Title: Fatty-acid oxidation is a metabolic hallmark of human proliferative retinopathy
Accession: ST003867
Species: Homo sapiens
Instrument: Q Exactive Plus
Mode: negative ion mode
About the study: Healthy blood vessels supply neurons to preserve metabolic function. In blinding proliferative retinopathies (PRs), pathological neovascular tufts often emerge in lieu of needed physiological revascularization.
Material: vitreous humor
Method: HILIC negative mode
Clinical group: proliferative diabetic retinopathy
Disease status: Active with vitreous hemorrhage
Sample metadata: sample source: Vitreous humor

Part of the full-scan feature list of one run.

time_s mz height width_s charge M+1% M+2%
240 376.967 8.9e5 4 1 18 -
240 161.046 8.3e5 5 - - -
240 305.945 5.6e5 4 - - -
240 240.984 4.5e5 7 - - -
240 164.836 3.0e5 10 - - -
240 145.062 2.8e5 9 - - -
240 174.077 2.4e5 2 - - -
240 206.935 2.0e5 2 - - -
240 115.021 1.8e5 2 - - -
240 293.891 1.7e5 3 - - -
240 193.018 1.6e5 2 - - -
240 126.131 1.4e5 2 - - -
240 75.068 1.4e5 1 - - -
241 146.867 3.0e5 9 - - -
241 251.023 2.9e5 3 - - -
241 149.991 2.3e5 2 - - -
241 236.572 1.8e5 2 - - -
241 269.979 1.5e5 2 - - -
241 149.046 1.0e6 2 - - -
241 292.892 7.5e5 4 - - -
241 286.935 6.6e5 4 - - -
241 318.962 5.7e5 4 - - -
241 207.884 2.5e5 5 - - -
241 378.929 2.0e5 4 - - -
241 258.890 2.0e5 5 - - -
241 74.940 1.6e5 6 - - -
241 358.957 1.6e5 2 - - -
241 294.889 1.4e5 2 - - -
241 364.913 1.7e6 4 1 22 16
241 341.001 1.0e6 3 1 13 -
241 310.902 8.1e5 4 1 21 8
241 280.979 6.2e5 3 - - -
241 306.943 3.5e5 3 - - -
241 205.887 3.5e5 6 - - -
241 156.878 1.9e5 10 - - -
241 130.981 1.7e5 2 - - -
241 100.012 1.6e5 3 - - -
241 163.007 1.6e5 3 - - -
241 145.931 1.4e5 4 - - -
241 154.881 1.5e6 5 - - -
241 133.051 1.2e6 2 - - -
241 187.073 1.1e6 6 1 11 -
241 198.935 4.5e5 6 - - -
241 128.905 3.2e5 6 - - -
241 197.973 3.2e5 6 - - -
241 144.870 3.1e5 8 - - -
241 87.210 2.4e5 3 - - -
241 418.978 2.1e5 2 - - -
241 203.067 1.9e5 6 - - -
241 207.051 1.8e5 1 - - -
241 209.081 1.5e5 3 - - -
241 108.920 1.4e5 1 - - -
242 140.976 1.0e6 2 - - -
242 99.227 2.2e5 3 - - -
242 90.896 2.2e5 4 - - -
242 248.979 1.5e5 4 - - -
242 260.887 1.5e5 2 - - -
242 210.939 1.5e5 4 - - -
242 261.849 1.4e5 3 - - -
242 245.078 1.6e5 2 - - -
242 328.923 1.5e5 6 - - -
242 331.961 1.5e5 1 - - -
242 106.923 1.5e5 4 - - -
242 133.051 1.3e6 1 - - -
242 142.973 1.1e6 5 - - -
242 140.976 1.1e6 3 - - -
242 125.946 3.2e5 5 - - -
242 202.929 3.1e5 5 - - -
242 131.035 1.8e5 6 - - -
242 311.894 1.6e5 2 - - -
243 87.973 7.3e5 5 - - -
243 195.976 6.5e5 5 - - -
243 200.932 6.2e5 6 - - -
243 89.970 4.5e5 6 - - -
243 193.979 4.4e5 5 - - -
243 130.902 2.9e5 5 - - -
243 313.891 1.6e5 3 - - -
243 361.939 1.5e5 2 - - -
243 314.906 1.4e5 4 - - -
243 147.928 1.4e5 3 - - -
243 70.946 7.8e5 7 - - -
243 169.062 5.5e5 6 - - -
243 123.949 3.9e5 4 - - -
243 300.040 3.4e5 7 - - -
243 370.869 1.9e5 3 - - -
243 308.935 1.9e5 3 - - -
243 90.993 1.4e5 3 - - -
243 149.046 1.5e6 5 1 7 -
243 126.020 8.4e5 2 - - -
243 72.943 7.9e5 8 - - -
243 130.889 7.0e5 7 - - -
243 144.970 3.8e5 5 - - -
244 168.963 1.5e5 3 - - -
244 306.938 1.4e5 3 - - -
244 270.898 1.7e5 6 - - -
244 330.919 3.0e5 6 - - -
245 470.257 3.8e5 8 - - -
245 132.886 3.7e5 8 - - -
245 212.064 1.8e5 2 - - -
245 276.932 1.6e5 4 - - -
